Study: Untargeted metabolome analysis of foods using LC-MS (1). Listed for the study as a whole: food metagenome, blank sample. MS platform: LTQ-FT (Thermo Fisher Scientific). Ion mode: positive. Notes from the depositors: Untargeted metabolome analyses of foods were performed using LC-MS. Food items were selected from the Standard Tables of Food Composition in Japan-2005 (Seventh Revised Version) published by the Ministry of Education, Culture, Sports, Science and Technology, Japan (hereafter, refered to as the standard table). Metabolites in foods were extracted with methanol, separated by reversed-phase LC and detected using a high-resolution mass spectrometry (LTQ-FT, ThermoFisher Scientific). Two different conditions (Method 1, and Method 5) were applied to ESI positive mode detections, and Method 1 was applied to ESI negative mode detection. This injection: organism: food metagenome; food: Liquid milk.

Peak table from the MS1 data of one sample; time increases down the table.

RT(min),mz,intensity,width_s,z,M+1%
43.47,790.238,4.0e4,11,-,-
43.47,862.071,3.6e4,15,-,-
43.47,1007.165,3.4e4,13,-,-
43.47,720.952,3.3e4,24,-,-
43.47,798.018,3.3e4,14,-,-
43.47,685.201,3.2e4,27,-,-
43.47,797.215,3.0e4,13,-,-
43.47,491.234,3.0e4,22,-,-
43.47,823.257,2.7e4,16,-,-
43.47,891.374,2.6e4,18,-,-
43.47,808.233,2.6e4,14,-,-
43.47,742.646,2.6e4,11,3,119
43.47,750.810,2.6e4,20,-,-
43.50,569.894,1.1e5,14,-,-
43.50,570.037,1.1e5,16,-,-
43.50,718.727,1.1e5,18,3,141
43.50,570.180,1.0e5,14,-,-
43.50,810.341,1.0e5,11,-,-
43.50,570.323,7.6e4,9,-,-
43.50,996.310,5.7e4,16,-,-
43.50,1240.799,5.7e4,18,-,-
43.50,569.751,5.5e4,17,-,-
43.50,810.822,4.9e4,16,-,-
43.50,1113.719,4.0e4,14,-,-
43.50,863.075,3.8e4,16,-,-
43.50,424.927,3.7e4,36,-,-
43.50,823.459,3.6e4,13,-,-
43.50,811.073,3.4e4,11,-,-
43.50,810.064,3.1e4,18,-,-
43.50,1081.093,2.8e4,26,-,-
43.50,810.508,2.8e4,18,-,-
43.50,570.466,2.7e4,14,-,-
43.53,926.795,6.8e4,11,-,-
43.53,1214.887,5.8e4,13,-,-
43.53,810.695,5.7e4,20,-,-
43.53,721.062,5.2e4,16,-,-
43.53,926.367,5.0e4,11,-,-
43.53,797.816,5.0e4,18,-,-
43.53,909.262,4.4e4,11,-,-
43.53,883.824,4.4e4,15,-,-
43.53,810.946,4.4e4,16,-,-
43.53,748.006,3.8e4,13,-,-
43.53,810.590,3.3e4,9,-,-
43.53,808.434,3.1e4,16,-,-
43.56,909.067,7.1e4,17,-,-
43.56,926.651,5.7e4,22,-,-
43.56,747.930,3.3e4,22,-,-
43.56,926.937,3.0e4,15,-,-
43.59,926.509,6.3e4,15,-,-
43.59,810.173,3.5e4,16,-,-
43.59,823.658,2.9e4,20,-,-
43.62,1009.742,3.1e4,15,-,-
43.62,927.083,2.9e4,15,-,-
43.62,1009.629,2.6e4,13,3,259
43.65,1298.240,8.8e4,22,-,-
43.65,908.966,7.7e4,17,-,-
43.65,1298.384,7.6e4,24,-,-
43.65,1298.526,7.5e4,17,-,-
43.65,909.169,6.3e4,29,-,-
43.65,1298.671,5.0e4,29,-,-
43.65,998.995,4.9e4,9,2,88
43.65,1135.961,4.3e4,29,-,-
43.65,883.734,3.9e4,26,-,-
43.65,1124.107,3.7e4,32,-,-
43.69,826.606,6.1e4,22,-,-
43.69,1009.853,4.7e4,22,-,-
43.69,846.893,4.0e4,24,-,-
43.69,826.332,3.9e4,22,-,-
43.69,686.382,3.8e4,20,-,-
43.69,909.468,2.9e4,17,-,-
43.69,1136.464,2.9e4,20,-,-
43.72,774.206,2.8e5,13,-,-
43.72,774.606,1.7e5,11,-,-
43.72,879.089,1.4e5,13,-,-
43.72,773.805,7.8e4,13,1,79
43.72,645.672,7.3e4,15,-,-
43.72,967.257,7.0e4,13,2,68
43.72,1136.083,6.1e4,22,-,-
43.72,1297.953,5.7e4,26,1,46
43.72,826.699,5.2e4,22,-,-
43.72,826.514,4.7e4,17,-,-
43.72,909.369,4.7e4,22,-,-
43.72,967.005,3.9e4,9,2,189
43.72,847.257,2.8e4,13,-,-
43.75,774.406,2.5e5,11,-,-
43.75,774.005,2.2e5,11,-,-
43.75,672.005,2.1e5,13,3,89
43.75,645.339,1.9e5,11,-,-
43.75,645.171,1.2e5,15,3,85
43.75,1460.929,8.5e4,18,-,-
43.75,879.423,7.9e4,17,-,-
43.75,674.660,6.6e4,15,-,-
43.75,909.269,5.9e4,19,-,-
43.75,847.168,4.4e4,15,-,-
43.75,1135.706,4.1e4,17,2,105
43.75,826.788,3.6e4,25,-,-
43.75,1010.073,3.1e4,20,-,-
43.78,797.235,3.7e5,16,-,-
43.78,877.057,2.7e5,16,-,-
43.78,730.629,1.8e5,9,-,-
